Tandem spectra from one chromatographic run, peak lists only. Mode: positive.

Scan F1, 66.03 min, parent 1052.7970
400.2209 373
748.4442 853
766.4758 417
992.8182 398
1006.6565 299
1017.8848 140
1024.1995 407
1025.6880 211
1034.8917 999
1035.8647 95

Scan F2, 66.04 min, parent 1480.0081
575.7649 76
577.4504 74
600.5618 134
601.5720 159
602.7200 214
603.5226 223
604.5681 159
605.6466 97
627.7462 69
628.6475 172
629.5103 90
849.4586 94
850.6261 153
851.4951 138
852.3976 95
858.4785 99
859.8219 96
873.6869 77
875.5865 519
876.5590 940
877.6412 999
878.6658 613
879.6377 390
880.6339 64
881.7837 107
900.4973 84
901.5723 97
902.9354 108
903.5740 390
904.7512 180
1061.9542 64
1096.0510 83
1374.4359 71
1416.8022 75
1460.9647 241
1462.0264 261

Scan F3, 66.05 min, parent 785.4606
184.1306 276
199.1107 215
408.3792 212
410.4987 370
491.7260 294
501.5446 402
533.4812 337
651.4136 151
687.8680 329
725.6863 999
726.7072 970
766.8999 296
768.5096 482

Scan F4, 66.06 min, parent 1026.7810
667.5960 94
692.3655 96
696.7773 87
772.7424 25
839.0344 89
842.9103 97
844.1981 87
853.1196 120
877.6346 358
885.4669 69
893.8765 56
901.0537 56
915.7119 62
967.5239 207
970.2618 37
971.6162 999
985.4788 89
1008.2992 108
1009.0470 54
1022.6261 42

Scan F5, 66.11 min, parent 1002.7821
531.7035 399
591.4876 158
677.8607 414
699.7214 453
720.6425 614
721.5067 557
738.8247 307
748.5328 915
795.1477 330
820.1897 129
872.0160 705
896.5289 427
901.8181 312
905.8522 371
942.0621 729
959.8286 246
971.9635 312
977.5316 267
984.6709 999

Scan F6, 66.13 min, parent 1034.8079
233.0422 28
310.3325 48
341.3604 84
400.1992 13
408.2556 76
409.6538 21
429.9434 30
451.6741 27
466.6553 17
478.2256 21
588.8843 14
619.7676 28
624.8486 20
627.6291 999
628.6121 48
653.7699 20
666.7407 11
694.8210 16
703.2366 50
749.8936 23
783.7682 23
814.2240 21
841.5391 17
847.5359 57
893.7531 26
955.7385 47
959.0579 56
978.7616 63
989.8024 26
994.1230 30
1001.9700 37
1014.2228 26
1015.8020 32
1017.1865 116
1020.1991 62

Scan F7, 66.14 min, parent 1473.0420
573.6465 98
575.7061 293
586.4108 90
597.4863 116
602.6439 108
621.5969 99
623.6440 168
823.5845 177
824.6958 166
832.6392 108
847.5743 307
848.5275 89
849.5880 527
850.5885 603
851.6122 181
853.5959 92
854.6013 132
855.7051 125
869.5009 124
871.5341 685
872.5308 705
873.6010 480
874.6936 189
875.6057 648
876.6262 353
879.5859 108
895.5757 165
896.6556 159
897.4976 568
898.5388 999
899.5067 438
900.5966 116
922.8057 98
923.7448 136
924.6584 192
1454.1030 101

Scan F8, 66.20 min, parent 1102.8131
356.4180 250
421.2670 275
496.3568 425
498.2740 315
513.4320 321
520.4424 445
522.3752 133
793.7523 493
856.4723 322
938.9321 99
979.0042 191
1005.2281 441
1041.5160 148
1042.9465 999
1043.9548 430
1052.6787 337
1056.7063 682
1061.0891 189
1067.1407 463
1067.9188 412
1076.1686 71
1085.2854 929

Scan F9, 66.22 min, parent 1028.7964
626.7051 146
627.8229 141
672.8403 101
686.5599 335
791.6750 87
811.2095 103
887.9456 152
949.9213 112
957.9504 247
972.6283 999
973.6797 361
992.9194 63
994.2855 133
999.8928 150
1010.9640 411
1012.9102 279
1019.6892 283
1027.2097 182

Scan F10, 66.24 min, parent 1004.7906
265.2675 133
334.3546 162
365.4370 142
480.4519 188
482.1526 294
512.5507 141
536.4313 175
644.7551 131
719.5994 131
720.7554 144
740.7585 234
751.5669 148
765.6006 286
768.7488 359
816.7976 135
822.9827 255
842.6310 367
907.6802 308
918.8767 124
946.1190 156
947.8695 184
949.4449 492
961.2896 454
969.2368 332
986.2090 903
986.9823 999

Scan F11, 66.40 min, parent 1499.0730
575.5786 306
576.5638 128
597.5034 129
599.4601 190
601.5521 241
602.6844 130
603.7313 168
623.6563 219
625.6177 310
649.6000 147
650.6575 165
849.6187 581
850.5135 420
855.5037 158
871.5249 232
872.4830 238
873.4974 999
874.5056 624
875.4595 558
876.5570 239
877.6444 342
878.7062 235
879.4467 160
895.4877 396
896.7241 194
897.6085 810
898.4803 580
899.6532 798
900.5588 616
901.6282 370
902.6226 146
903.4946 114
921.5518 336
922.6108 184
923.6271 832
924.5602 516

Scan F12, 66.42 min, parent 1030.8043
290.2148 192
504.1526 245
525.2277 281
576.7013 596
609.2023 251
651.6938 315
671.7957 302
735.9402 460
759.5471 379
763.5833 237
842.7360 540
847.8693 206
904.1727 554
909.8627 654
940.0638 218
965.9442 312
989.5465 286
995.2196 368
1009.7899 310
1012.0498 485
1013.2079 999
1013.8159 553

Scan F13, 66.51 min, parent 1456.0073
321.0453 632
577.6611 694
601.6431 840
603.7180 649
604.8324 371
606.7405 101
851.5024 823
853.4816 285
874.4276 338
909.5747 258
1408.6278 640
1437.4430 999
1438.2419 455

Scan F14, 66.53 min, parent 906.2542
91.0574 15
149.0445 565
167.0549 151
207.0319 18
209.0109 29
221.0836 686
223.0616 18
225.0422 454
227.0194 20
239.0942 323
266.9971 19
268.9777 16
281.0504 350
283.2611 15
285.0087 347
295.1033 44
299.0608 522
311.2967 13
324.9866 16
326.9630 17
341.0167 499
342.9951 21
344.9751 110
355.0689 999
359.0274 921
373.0786 17
400.9835 129
415.0354 185
418.9933 95
429.0876 310
432.7265 13
475.0019 49
489.0536 26
693.8937 14
732.6611 16
863.1808 14

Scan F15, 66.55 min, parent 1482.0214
439.1659 47
479.2562 44
518.7731 40
578.5638 46
601.4360 259
602.5723 202
603.6610 310
604.5446 338
605.6053 257
606.4778 83
748.8540 69
830.7845 63
843.6218 39
853.4521 95
857.5198 92
862.9475 39
870.7917 63
874.4496 70
875.5815 104
876.5748 368
877.6788 999
878.5809 813
879.6228 614
880.5793 496
881.4932 57
883.0117 43
883.6530 61
903.4698 172
919.5315 45
953.9413 49
1093.8969 62
1198.8859 43
1272.1617 41
1295.0132 55
1424.4878 50
1463.2908 156

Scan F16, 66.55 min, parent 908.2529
149.0445 883
151.0403 105
167.0548 218
184.0734 100
221.0836 929
222.0843 138
223.0799 178
225.0424 610
226.0420 119
227.0384 142
239.0945 378
281.0499 358
282.0504 121
283.0481 165
285.0083 454
286.0089 129
287.0060 127
299.0609 589
300.0608 216
301.0574 180
341.0168 494
342.0161 222
343.0154 213
355.0685 999
356.0692 434
357.0663 541
359.0275 861
360.0280 397
361.0246 538
400.9828 88
415.0364 111
416.0360 105
417.0322 107
429.0882 250
430.0847 89
431.0849 236

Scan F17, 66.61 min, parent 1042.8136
91.0540 22
93.0697 16
95.0854 18
105.0693 10
107.0851 12
109.1007 14
117.0696 11
119.0851 18
121.1008 15
133.1007 14
135.1168 11
145.1009 12
184.0725 11
307.2990 27
310.3096 182
385.2727 152
392.2909 21
542.5654 24
560.5751 757
578.5848 47
640.5399 54
658.5515 999

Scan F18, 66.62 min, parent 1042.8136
533.6150 96
560.5900 55
603.5624 36
626.7078 39
635.8065 114
658.7718 999
759.6497 44
760.3508 25
810.8617 108
872.6964 33
918.8387 173
945.1116 31
987.2186 111
1023.9645 30
1025.0005 270
1027.4801 84
1039.5251 27

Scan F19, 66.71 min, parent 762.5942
183.9809 999
185.0939 69
186.0857 21
621.6149 23
744.6915 14

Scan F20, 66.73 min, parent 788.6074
183.9963 999
262.2497 22
382.3018 14
420.3706 32
437.0253 17
503.3778 39
506.5074 39
517.6189 17
522.3790 18
524.4844 53
532.6394 28
536.4628 26
605.4011 29
626.5923 28
630.5715 14
642.7419 12
648.6572 32
690.4232 15
740.7487 54
742.9316 23
770.8605 243
771.8062 77

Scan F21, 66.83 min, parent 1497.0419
311.1704 94
339.1815 58
575.5651 121
577.6272 92
597.5430 217
603.4862 83
621.4454 109
625.6860 186
626.6779 151
649.7329 57
735.6602 133
802.3513 81
849.1117 173
849.9304 66
853.5719 245
855.7832 70
871.5502 999
872.5348 712
873.5524 217
874.7906 114
875.6527 192
876.7778 135
882.6383 137
895.6989 244
897.5743 299
898.7955 214
899.4806 671
900.6278 676
904.5144 165
921.5262 306
922.6086 322
923.5903 126
924.7704 57
946.4187 70
1242.0425 67
1451.0383 60

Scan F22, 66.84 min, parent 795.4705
263.1635 41
264.3160 342
265.2889 736
295.2639 39
349.3600 61
443.5346 45
444.2458 157
466.3699 54
482.7089 132
566.6509 72
599.5945 140
612.7219 91
614.6606 155
615.6761 999
617.6276 185
619.0477 199
632.7191 110
633.7385 465
637.0372 150
646.6721 121
655.6403 90
705.5343 160
719.4556 85
753.9274 55
761.0806 83
776.9536 135
778.0559 55
793.7678 64

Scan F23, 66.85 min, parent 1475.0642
575.6747 409
576.5287 268
577.6111 116
578.6556 82
597.6531 109
598.5490 94
599.5962 51
601.5865 68
603.6769 193
604.6226 179
623.7833 65
624.6542 50
625.6565 230
626.5516 182
849.5013 748
850.5099 600
851.5332 292
852.5919 152
853.5410 77
854.6643 76
871.5328 610
872.5219 433
873.5259 376
874.5210 153
875.4838 291
876.5645 155
877.5231 530
878.5660 476
879.6160 57
881.6068 125
882.5966 75
897.5636 422
898.7517 267
899.5790 999
900.5256 862
924.7010 53

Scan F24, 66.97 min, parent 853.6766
257.0540 95
297.1852 49
436.4522 123
517.4115 53
534.8856 146
545.7438 113
559.3685 53
577.8516 182
579.8528 117
597.6056 133
659.6826 100
690.8230 75
691.9583 166
699.6553 94
707.8093 70
756.8348 45
782.6565 150
795.8704 90
805.7130 102
808.7450 109
816.6440 129
818.0449 99
821.8279 50
823.8026 411
825.8538 233
834.8318 251
835.9323 999
836.7809 61

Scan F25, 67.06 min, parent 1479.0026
90.0048 23
95.0853 61
109.1012 32
121.1003 32
148.1964 21
200.8557 19
217.9454 22
256.9582 152
265.2533 67
274.9683 999
275.9719 62
276.9730 60
329.2478 25
358.4446 21
407.1511 25
480.0749 23
515.6917 24
523.4422 24
601.5166 113
602.5206 175
603.5296 271
604.5344 161
605.5468 59
645.5207 26
676.5010 22
842.4615 21
1044.6165 23
1130.1719 28
1147.9139 23
1297.4564 93
1338.9861 24
1394.8728 23
1476.4097 22

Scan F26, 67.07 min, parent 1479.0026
576.2780 11
577.6086 28
578.6272 50
600.8686 16
601.5738 270
602.5411 258
603.6008 314
604.5977 225
605.6691 63
606.7592 16
627.6744 25
628.7347 23
849.5924 11
850.6001 20
851.6362 52
852.5885 78
853.5433 48
857.5992 43
858.6111 27
859.5709 24
860.5588 48
861.6521 25
874.5536 23
875.5571 599
876.5652 770
877.5709 999
878.5513 775
879.5327 243
880.6168 27
900.5293 12
901.6125 76
902.5404 117
903.5825 39
904.7916 26
905.6705 10
1462.1353 12

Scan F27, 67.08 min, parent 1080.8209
297.2485 105
377.1879 359
390.2787 72
430.6741 606
470.5247 378
523.1761 131
579.3625 548
580.2867 301
591.9328 255
604.6407 304
636.5141 420
696.8584 66
752.4745 211
812.7794 145
862.7476 163
874.7933 333
897.9095 164
922.0475 313
938.7803 460
954.9891 386
967.1770 321
992.1204 686
993.3156 216
997.7827 178
1021.7909 732
1024.7909 483
1029.8501 286
1032.0260 183
1039.1855 249
1063.0092 999
1063.7188 366

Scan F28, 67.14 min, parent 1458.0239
576.7810 92
577.6827 155
578.5797 224
579.6785 174
580.7118 90
604.6183 233
605.7686 262
606.6360 108
684.7351 115
833.7745 65
835.6342 123
842.5214 133
850.7068 129
851.9058 194
852.6566 206
853.5688 999
854.7362 254
855.5765 143
863.7089 83
877.7706 351
878.5640 94
879.6097 621
880.5508 523
881.8958 60
1007.1256 82
1133.8898 103
1173.9137 140
1193.9818 109
1368.8866 85
1385.7227 80
1402.4283 77
1411.8434 131
1415.1252 158
1439.4055 192
1440.2438 162
1441.3712 134

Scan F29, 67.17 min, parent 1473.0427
575.5812 431
576.6167 125
577.6639 94
578.5839 113
597.5376 142
598.5577 130
600.7089 215
601.5940 346
602.6909 250
623.5393 152
624.7859 107
823.5170 122
831.6061 98
847.5817 171
848.4989 174
849.7152 625
850.5608 597
851.5604 200
856.5820 156
871.5763 884
872.5426 747
873.6445 767
874.5441 384
875.5262 659
876.5427 659
895.5967 404
896.7809 213
897.5258 999
898.5975 807
899.5677 188
900.7289 122
901.7129 114
902.6025 165
923.5913 476
924.6208 120
1473.0386 266

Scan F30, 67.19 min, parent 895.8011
207.1171 107
323.2793 307
348.4189 105
367.3517 83
403.3802 179
429.3635 350
469.5453 124
475.3999 319
497.5284 374
500.5970 98
551.6342 176
555.4583 134
559.3959 310
567.6327 582
588.3947 125
601.5334 216
612.2855 94
614.5657 167
626.0941 166
638.6980 428
640.4819 538
699.7020 183
713.7006 252
716.1462 192
787.8242 154
798.7390 123
809.5690 283
810.4177 91
836.7369 422
838.4210 514
849.9113 247
857.7937 223
859.5087 375
876.9750 347
878.1139 999
878.9960 202

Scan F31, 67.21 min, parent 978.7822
254.3091 225
386.2552 177
439.4085 174
478.5421 59
531.6100 185
536.4553 53
582.2246 393
586.6736 79
641.1755 112
663.5011 176
679.7488 125
709.3456 323
722.6743 78
727.3112 104
740.6202 257
761.7081 85
783.8547 313
808.1024 255
837.9526 198
839.3394 283
879.9760 121
881.7844 277
919.8247 146
922.5146 219
936.7980 194
938.0398 188
942.9503 168
959.8661 318
960.8972 999

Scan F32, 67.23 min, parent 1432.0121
603.8308 445
826.6360 279
852.5638 490
879.7074 999
1101.2344 113
1120.0554 368
1374.5729 334
1396.7811 559
1413.8971 716
1422.9160 226

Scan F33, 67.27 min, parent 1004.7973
214.9315 215
352.2380 201
402.8491 369
415.2601 153
478.4009 482
526.5013 131
553.5970 197
560.8282 408
565.6549 573
578.7709 984
625.7869 131
701.2257 176
719.6969 312
740.9824 83
747.4459 263
748.8044 564
765.4476 370
860.1508 113
903.4249 733
922.7985 95
926.6937 217
946.4337 538
957.8317 250
962.5925 466
963.4550 340
965.7294 93
986.1831 665
987.0792 999

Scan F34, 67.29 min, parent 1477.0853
575.4366 131
576.5998 95
577.6823 416
578.5759 204
599.6237 146
600.5862 96
601.5325 309
602.6284 246
603.6332 369
604.7533 107
605.6254 56
625.4731 198
626.6355 172
627.6441 105
628.6584 88
849.4849 298
850.5499 198
851.6168 841
852.6399 446
853.5786 95
855.7450 102
856.5895 42
872.5310 56
873.6130 829
874.5280 511
875.5387 999
876.5947 746
877.5393 550
878.6160 420
879.6531 116
881.4990 88
882.5076 65
899.5735 913
900.6219 805
901.5260 428
902.5198 275

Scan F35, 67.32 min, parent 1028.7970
353.1072 190
365.3941 94
382.1042 117
402.3216 30
494.4291 88
529.8484 216
533.7357 46
556.5325 73
560.7855 88
586.8083 62
608.0391 85
690.8051 116
762.8022 57
777.3979 230
783.9740 211
794.3147 297
844.8086 166
846.1309 158
880.5430 213
926.8955 141
938.2362 138
943.0677 185
947.8867 157
957.1061 112
958.1207 98
968.7897 762
969.6449 372
970.8167 342
991.1971 194
997.9276 437
998.9294 999
1010.0569 724
1010.9724 241
1012.0547 106

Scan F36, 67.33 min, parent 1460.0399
499.2989 134
527.3362 348
549.5411 176
561.5122 252
577.5724 195
605.7424 651
668.1151 152
784.7441 200
836.2147 352
837.4574 278
839.7253 196
849.6331 559
853.4375 361
854.5245 131
857.9279 475
859.7103 126
863.7726 286
867.3278 374
871.5261 334
873.3616 322
874.6970 194
888.8641 423
899.5942 286
998.3123 216
1068.7030 197
1071.7466 661
1091.0300 327
1094.2194 329
1154.9319 237
1173.3335 169
1389.7339 274
1399.7854 434
1411.5602 178
1418.0620 281
1441.3695 721
1442.2506 999

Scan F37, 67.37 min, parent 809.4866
219.0900 79
235.2182 55
250.1129 154
257.1833 90
264.2672 165
303.2986 137
392.3686 32
412.1223 61
413.2767 96
528.5219 41
529.6108 37
574.7357 153
605.7100 70
616.7966 42
617.7212 147
628.7927 238
629.7441 999
630.4239 57
631.5541 123
646.7686 109
647.5889 523
694.7672 85
737.2157 84
750.4453 164
773.9254 132
780.1381 86
782.0364 89
791.9806 369

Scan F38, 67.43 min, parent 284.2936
116.1062 90
123.1143 114
166.0739 233
172.1513 559
222.9353 213
229.2543 999
243.1321 160
248.2040 314
268.1371 465

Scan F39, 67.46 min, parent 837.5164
184.1986 62
410.2016 126
535.6949 66
543.5480 134
652.2653 144
653.8057 177
655.6111 139
658.6874 59
676.7341 62
730.8127 233
740.6814 373
778.7113 168
779.8103 999
791.8777 63
795.7974 58
799.1978 207
820.0427 334
820.8995 221
823.9087 46

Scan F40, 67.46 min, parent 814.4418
102.9336 41
120.9655 94
159.9887 35
164.0078 172
184.0727 999
245.1568 45
260.2186 39
307.9877 40
365.3419 36
423.3812 75
444.3408 36
555.7352 40
651.5327 120
673.5147 468
691.6297 40
771.4835 63
814.4453 617

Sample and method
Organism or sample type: Mus musculus
Instrument: LTQ Orbitrap Velos
Method: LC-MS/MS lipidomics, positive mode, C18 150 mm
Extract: MPLEx chloroform/methanol, lipid phase
Strain: C57BL/6J
Time: 2 days
Material: brain cortex
Treatment: mock (PBS)
Project: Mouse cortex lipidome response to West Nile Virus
